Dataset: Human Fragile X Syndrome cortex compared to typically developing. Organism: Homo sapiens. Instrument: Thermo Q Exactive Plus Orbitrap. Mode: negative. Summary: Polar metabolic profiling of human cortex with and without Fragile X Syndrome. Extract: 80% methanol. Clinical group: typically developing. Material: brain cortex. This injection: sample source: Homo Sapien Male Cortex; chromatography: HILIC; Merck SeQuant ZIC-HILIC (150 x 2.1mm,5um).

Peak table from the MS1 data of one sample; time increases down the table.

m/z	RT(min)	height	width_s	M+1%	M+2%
307.067	7.56	4.0e4	13	-	-
103.002	7.58	1.4e5	20	-	-
420.083	7.58	1.4e5	10	16	-
167.028	7.58	1.4e5	7	-	-
167.013	7.58	1.2e5	9	-	-
140.071	7.58	8.7e4	61	-	-
90.970	7.58	8.4e4	115	-	-
167.031	7.58	5.4e4	12	-	-
135.034	7.58	4.8e4	7	-	-
199.001	7.58	4.0e4	16	-	-
167.090	7.58	3.8e4	19	-	-
74.989	7.58	3.4e4	6	-	-
320.092	7.58	1.2e5	19	-	-
368.125	7.60	1.5e5	12	-	-
333.069	7.60	9.2e4	16	-	-
166.012	7.60	7.3e4	17	-	-
163.024	7.60	6.5e4	17	-	-
185.092	7.60	4.7e4	12	-	-
180.059	7.60	3.2e4	13	-	-
353.090	7.60	3.0e5	16	13	-
352.093	7.60	8.4e4	13	-	-
363.074	7.60	7.4e4	15	19	-
174.012	7.62	1.6e5	45	19	-
84.044	7.62	9.6e4	16	-	-
296.952	7.62	5.6e4	11	-	-
162.957	7.62	5.2e4	144	-	-
172.072	7.62	4.3e4	13	-	-
371.082	7.62	3.7e4	11	-	-
142.998	7.65	3.3e5	19	-	-
120.011	7.65	1.3e5	16	-	-
345.104	7.65	7.8e4	9	16	-
78.966	7.65	5.3e4	127	-	-
145.086	7.65	5.3e4	17	-	-
181.079	7.65	4.6e4	9	-	-
162.022	7.65	4.0e4	17	-	-
272.062	7.65	3.3e4	9	-	-
462.129	7.65	6.2e4	9	23	-
87.007	7.67	1.8e5	4	-	-
232.094	7.67	1.7e5	39	-	-
239.115	7.67	7.8e4	16	16	-
83.024	7.67	4.8e4	6	-	-
243.046	7.67	4.1e4	11	-	-
122.032	7.67	4.0e4	45	-	-
434.134	7.67	3.7e4	11	20	-
153.091	7.67	3.6e4	51	-	-
175.024	7.67	2.9e4	6	-	-
476.128	7.68	5.7e4	16	-	-
203.053	7.70	2.8e5	12	-	-
228.099	7.70	3.5e4	22	-	-
219.027	7.70	3.2e4	12	-	-
344.110	7.70	3.8e4	16	21	-
221.051	7.72	6.2e4	10	-	-
279.048	7.72	6.0e4	15	-	-
328.125	7.72	3.2e4	6	-	-
255.822	7.72	1.4e5	6	-	-
257.819	7.72	1.4e5	6	-	-
259.816	7.72	4.1e4	8	-	-
163.060	7.74	1.4e5	25	-	-
107.035	7.74	1.3e5	7	-	-
170.832	7.74	1.0e5	22	-	-
132.056	7.74	1.0e5	9	-	-
172.829	7.74	6.4e4	19	-	-
239.030	7.74	5.9e4	7	-	-
219.051	7.74	4.4e4	19	-	-
212.056	7.74	4.1e4	20	-	-
273.121	7.74	4.0e4	26	-	-
286.049	7.74	3.1e4	9	-	-
109.076	7.74	3.0e4	9	-	-
330.081	7.74	3.0e4	12	-	-
223.028	7.75	3.8e4	25	-	-
138.019	7.77	4.1e4	59	-	-
295.026	7.77	3.2e4	9	-	-
354.109	7.77	2.9e5	12	-	-
189.087	7.79	3.1e5	16	-	-
78.917	7.79	2.5e5	6	-	-
78.958	7.79	1.5e5	10	-	-
363.023	7.79	1.5e5	25	-	-
168.835	7.79	7.4e4	22	-	-
103.998	7.79	3.9e4	12	-	-
239.017	7.79	3.2e4	10	-	-
214.071	7.79	3.1e4	14	-	-
328.062	7.80	5.9e4	12	-	-
623.160	7.80	3.1e4	13	-	-
99.007	7.82	3.5e5	13	-	-
114.055	7.82	3.2e5	48	-	-
71.012	7.82	2.0e5	13	-	-
185.012	7.82	1.5e5	24	-	-
94.924	7.82	1.5e5	23	-	-
245.125	7.82	1.1e5	16	16	-
193.815	7.82	7.5e4	24	-	-
497.168	7.82	6.0e4	12	-	-
259.094	7.82	4.3e4	13	-	-
639.187	7.82	3.8e4	10	-	-
196.064	7.82	3.4e4	6	-	-
357.110	7.82	3.0e4	12	-	-
498.164	7.82	2.3e5	13	19	6
284.049	7.82	1.4e5	13	-	-
326.065	7.84	2.1e5	10	18	-
360.087	7.84	2.0e5	20	18	-
335.065	7.84	1.7e5	20	20	-
366.058	7.84	1.6e5	11	13	37
201.801	7.84	1.2e5	26	-	-
210.931	7.84	8.5e4	27	-	-
207.068	7.84	6.9e4	20	-	-
309.077	7.84	6.9e4	14	-	-
617.205	7.84	6.7e4	9	26	-
381.085	7.84	4.7e4	26	-	-
100.039	7.84	4.2e4	19	-	-
362.027	7.84	4.0e4	23	-	-
293.082	7.84	3.0e4	14	-	-
370.014	7.84	3.0e4	9	-	-
170.045	7.86	2.2e5	14	-	-
78.958	7.86	2.0e5	4	-	-
260.998	7.86	1.8e5	10	-	-
526.159	7.86	6.8e4	10	28	-
98.060	7.86	6.2e4	16	-	-
279.089	7.86	5.4e4	18	-	-
382.551	7.86	4.9e4	31	-	-
286.912	7.86	3.6e4	17	-	-
227.067	7.86	3.4e4	14	-	-
267.035	7.87	4.8e4	11	-	-
92.927	7.89	2.2e5	21	-	-
288.120	7.89	2.0e5	20	-	-
262.996	7.89	1.7e5	10	-	-
428.146	7.89	1.6e5	13	-	-
191.055	7.89	1.3e5	21	-	-
565.202	7.89	1.2e5	13	22	-
213.088	7.89	1.1e5	20	-	-
143.034	7.89	9.4e4	19	-	-
143.070	7.89	7.0e4	164	-	-
220.082	7.89	6.4e4	14	-	-
253.131	7.89	5.7e4	19	-	-
272.944	7.89	5.4e4	19	-	-
318.131	7.89	5.0e4	24	-	-
344.075	7.89	5.0e4	10	-	-
161.008	7.89	4.8e4	21	-	-
113.034	7.89	4.3e4	42	-	-
214.017	7.89	3.6e4	9	-	-
249.109	7.89	3.5e4	14	-	-
288.993	7.89	3.2e5	13	9	107
390.023	7.89	5.7e4	13	-	-
106.040	7.91	3.0e5	6	-	-
161.056	7.91	2.6e5	30	-	-
71.012	7.91	2.2e5	34	-	-
175.072	7.91	2.0e5	19	-	-
217.119	7.91	1.2e5	17	-	-
300.130	7.91	6.1e4	11	-	-
388.025	7.91	5.3e4	10	-	-
221.066	7.91	5.2e4	14	-	-
231.110	7.91	5.1e4	17	-	-
187.060	7.91	4.5e4	11	-	-
189.076	7.91	4.3e4	6	-	-
350.031	7.91	3.9e4	19	-	-
175.060	7.91	3.5e4	13	-	-
246.118	7.91	3.4e4	17	-	-
96.921	7.91	3.2e4	11	-	-
301.104	7.91	3.2e4	7	-	-
308.115	7.92	1.7e5	10	11	-
245.030	7.92	5.6e4	16	-	-
93.044	7.94	3.4e5	7	-	-
164.835	7.94	2.2e5	21	-	-
146.045	7.94	2.0e5	14	-	-
426.130	7.94	1.9e5	14	-	-
364.136	7.94	1.4e5	13	17	-
159.065	7.94	1.3e5	54	-	-
246.056	7.94	8.1e4	23	-	-
412.073	7.94	7.5e4	11	20	-
312.044	7.94	6.8e4	15	-	-
270.946	7.94	6.5e4	16	-	-
245.054	7.94	4.5e4	13	-	-
256.050	7.94	3.9e4	17	-	-
614.927	7.94	3.6e4	9	-	-
108.019	7.94	3.0e4	7	-	-
289.124	7.94	3.0e4	20	-	-
318.110	7.94	2.9e4	23	-	-
313.041	7.94	2.1e5	16	-	-
336.111	7.94	1.5e5	10	21	-
261.055	7.94	1.5e5	11	7	-
456.141	7.94	1.3e5	10	-	-
319.003	7.94	1.2e5	14	-	-
391.018	7.94	9.3e4	18	22	-
487.148	7.94	8.4e4	14	-	-
307.120	7.94	3.8e4	9	-	-
409.080	7.94	3.0e4	16	-	-
149.045	7.96	2.5e5	21	-	-
134.894	7.96	1.4e5	29	-	-
247.047	7.96	1.3e5	19	-	-
321.001	7.96	1.2e5	15	-	-
174.040	7.96	1.1e5	21	-	-
212.020	7.96	9.9e4	16	-	-
154.054	7.96	9.0e4	10	-	-
394.147	7.96	8.9e4	12	-	-
264.055	7.96	6.9e4	21	-	-
260.980	7.96	4.2e4	13	-	-
289.116	7.96	3.6e4	20	-	-
206.163	7.96	3.0e4	6	-	-
481.101	7.96	3.0e4	10	-	-
328.125	7.96	8.4e4	9	-	-
615.261	7.96	3.1e4	10	-	-
418.112	7.96	3.0e4	29	-	-
78.958	7.98	3.1e5	7	-	-
96.968	7.98	2.6e5	23	-	-
411.165	7.98	1.2e5	10	-	-
259.105	7.98	1.0e5	23	-	-
98.966	7.98	1.0e5	19	-	-
136.862	7.98	9.3e4	30	-	-
72.008	7.98	7.8e4	14	-	-
188.067	7.98	7.7e4	27	-	-
366.121	7.98	6.1e4	11	15	-
136.891	7.98	5.1e4	17	-	-
216.068	7.98	4.7e4	6	-	-
194.022	7.98	4.6e4	11	-	-
171.066	7.98	4.3e4	14	-	-
331.174	7.98	3.6e4	16	-	-
228.064	7.99	9.1e4	19	-	-
680.245	7.99	4.8e4	14	24	-
247.955	7.99	4.2e4	14	-	-
329.040	7.99	3.0e4	11	-	-
311.038	8.01	3.2e5	16	-	-
137.035	8.01	1.8e5	16	-	-
226.048	8.01	1.8e5	19	-	-
232.082	8.01	1.6e5	16	-	-
136.051	8.01	1.1e5	17	-	-
112.987	8.01	9.9e4	29	-	-
396.120	8.01	9.3e4	14	-	-
181.026	8.01	7.3e4	19	-	-
125.000	8.01	6.9e4	11	-	-
206.030	8.01	6.5e4	26	-	-
343.051	8.01	6.3e4	16	-	-
243.027	8.01	5.9e4	14	-	-
108.056	8.01	5.3e4	11	-	-
421.029	8.01	5.3e4	17	18	-
549.175	8.01	4.8e4	16	-	-
246.956	8.01	4.3e4	13	-	-
423.142	8.01	4.3e4	11	-	-
335.115	8.01	3.9e4	12	-	-
556.209	8.01	3.7e4	13	-	-
404.014	8.01	3.7e4	10	-	-
245.095	8.01	3.7e4	9	-	-
258.065	8.01	3.2e4	9	-	-
397.116	8.01	3.1e5	16	-	-
245.958	8.01	8.0e4	15	-	-
110.071	8.03	3.1e5	14	-	-
132.867	8.03	3.0e5	31	-	-
155.058	8.03	2.3e5	14	-	-
131.034	8.03	1.7e5	48	-	-
365.051	8.03	1.4e5	18	-	-
152.995	8.03	1.2e5	24	-	-
554.212	8.03	1.1e5	11	-	-
228.009	8.03	9.6e4	23	-	-
306.100	8.03	7.7e4	10	-	-
367.047	8.03	7.7e4	13	-	-
211.001	8.03	6.6e4	14	-	-
118.040	8.03	6.5e4	13	-	-
142.050	8.03	6.0e4	17	-	-
366.049	8.03	5.6e4	10	-	-
158.846	8.03	5.5e4	21	-	-
375.154	8.03	4.6e4	14	-	-
195.059	8.03	4.4e4	9	-	-
196.064	8.03	4.0e4	10	-	-
168.042	8.03	3.9e4	9	-	-
160.061	8.03	3.5e4	10	-	-
173.117	8.03	3.4e4	16	-	-
110.999	8.03	3.3e4	6	-	-
322.095	8.04	6.1e4	9	-	-
603.159	8.04	5.1e4	14	25	-
413.111	8.05	2.5e5	26	20	-
126.055	8.05	2.2e5	14	-	-
111.008	8.05	2.1e5	31	-	-
103.039	8.05	2.0e5	100	-	-
134.864	8.05	1.6e5	33	-	-
210.982	8.05	1.4e5	23	-	-
292.084	8.05	1.4e5	11	-	-
82.065	8.05	1.2e5	14	-	-
282.065	8.05	1.2e5	13	-	-
83.012	8.05	8.2e4	33	-	-
412.115	8.05	7.7e4	20	-	-
165.032	8.05	6.5e4	6	-	-
258.982	8.05	6.1e4	10	-	-
295.073	8.05	5.5e4	11	-	-
190.035	8.05	5.5e4	37	-	-
398.120	8.05	5.2e4	16	-	-
229.000	8.05	5.0e4	5	-	-
261.120	8.05	4.8e4	14	-	-
223.985	8.05	4.6e4	13	-	-
198.025	8.05	4.3e4	11	-	-
158.081	8.05	4.1e4	20	-	-
279.102	8.05	3.5e4	16	-	-
690.317	8.06	7.0e4	13	-	-
541.058	8.06	4.4e4	33	-	-
359.194	8.06	3.5e4	23	-	-
226.012	8.08	2.9e5	23	-	-
168.035	8.08	1.7e5	13	-	-
302.101	8.08	1.1e5	16	19	-
347.075	8.08	1.0e5	13	-	-
213.016	8.08	5.4e4	10	-	-
185.118	8.08	5.2e4	14	-	-
376.119	8.08	4.3e4	19	-	-
284.089	8.08	4.0e4	19	-	-
424.033	8.08	3.9e4	19	-	-
345.142	8.08	3.9e4	17	-	-
317.112	8.08	3.8e4	11	-	-
238.075	8.08	3.5e4	14	-	-
346.137	8.08	3.3e4	20	-	-
346.090	8.08	3.0e4	13	-	-
188.020	8.10	2.9e5	14	-	-
218.078	8.10	2.8e5	24	-	-
297.108	8.10	1.4e5	10	-	-
232.102	8.10	8.7e4	17	-	-
104.034	8.10	4.7e4	10	-	-
145.998	8.10	3.7e4	11	-	-
206.162	8.10	3.2e4	7	-	-
692.315	8.10	3.2e4	10	-	-
540.054	8.11	2.3e5	28	-	-
281.027	8.11	8.9e4	12	-	-
559.248	8.11	8.6e4	10	25	43
299.106	8.11	4.6e4	11	-	-
352.093	8.13	2.1e5	10	-	-
249.056	8.13	1.4e5	13	5	-
339.074	8.13	1.2e5	10	14	-
97.027	8.13	9.3e4	17	-	-
190.017	8.13	9.2e4	19	-	-
263.071	8.13	5.8e4	21	-	-
262.104	8.13	5.8e4	16	-	-
130.065	8.13	5.3e4	9	-	-
201.113	8.13	4.8e4	16	-	-
248.062	8.13	4.6e4	10	-	-
132.065	8.13	4.4e4	17	-	-
378.105	8.13	4.0e4	18	-	-
186.114	8.13	3.3e4	10	-	-
288.131	8.13	3.3e4	20	-	-
124.039	8.13	3.2e4	6	-	-
428.178	8.13	2.9e4	11	-	-
227.992	8.13	4.7e4	17	-	-
269.014	8.15	2.2e5	11	-	-
89.026	8.15	1.2e5	11	-	-
346.992	8.15	8.8e4	10	16	-
135.044	8.15	4.8e4	13	-	-
268.018	8.15	4.5e4	11	-	-
199.097	8.15	3.0e4	9	-	-
261.132	8.17	1.8e5	12	-	-
173.081	8.17	1.6e5	40	-	-
662.103	8.17	1.3e5	23	29	-
89.036	8.17	1.3e5	16	-	-
131.058	8.17	1.1e5	19	-	-
170.041	8.17	9.6e4	16	-	-
354.093	8.17	8.4e4	11	29	-
165.047	8.17	7.9e4	11	-	-
307.114	8.17	4.5e4	16	-	-
78.966	8.17	4.3e4	13	-	-
368.109	8.17	3.1e4	17	-	-
88.042	8.20	2.4e5	11	-	-
174.076	8.20	1.1e5	26	-	-
124.987	8.20	8.6e4	50	-	-
88.012	8.20	8.0e4	10	-	-
88.048	8.20	7.9e4	6	-	-
293.027	8.20	5.9e4	20	-	-
392.201	8.20	5.8e4	11	-	-
245.089	8.20	4.5e4	26	-	-
131.070	8.20	4.1e4	6	-	-
239.016	8.20	3.8e4	19	-	-
187.108	8.20	3.5e4	7	-	-
88.996	8.20	3.3e4	7	-	-
367.105	8.20	2.2e5	16	-	-
654.341	8.20	4.2e4	11	30	-
341.052	8.20	3.0e4	13	-	-
152.043	8.22	2.7e5	14	-	-
385.116	8.22	2.4e5	17	15	-
145.050	8.22	9.8e4	21	-	-
88.031	8.22	9.3e4	13	-	-
414.171	8.22	9.2e4	10	26	25
310.126	8.22	8.8e4	14	-	-
212.085	8.22	7.8e4	23	-	-
366.109	8.22	6.8e4	14	-	-
120.011	8.22	4.6e4	16	-	-
93.016	8.22	4.0e4	9	-	-
315.056	8.22	3.8e4	12	-	-
168.017	8.22	3.1e4	10	-	-
523.271	8.23	3.3e4	11	16	-
202.082	8.24	1.8e5	23	-	-
299.088	8.24	6.7e4	11	-	-
341.150	8.24	6.5e4	17	-	-
259.057	8.24	4.9e4	20	-	-
793.172	8.24	4.8e4	14	-	-
145.078	8.24	4.4e4	10	-	-
276.131	8.24	4.3e4	9	-	-
436.165	8.24	4.3e4	11	-	-
153.091	8.24	3.8e4	13	-	-
186.019	8.24	3.4e4	14	-	-
173.045	8.24	3.3e4	6	-	-
305.064	8.24	3.2e4	14	-	-
369.085	8.25	2.4e5	14	14	-
361.007	8.25	7.3e4	13	26	-
242.151	8.25	5.1e4	20	-	-
393.034	8.25	3.9e4	14	-	-
357.152	8.27	2.9e5	10	13	-
139.983	8.27	2.0e5	16	-	-
429.170	8.27	8.8e4	9	30	-
275.071	8.27	8.1e4	22	-	-
195.021	8.27	6.5e4	9	-	-
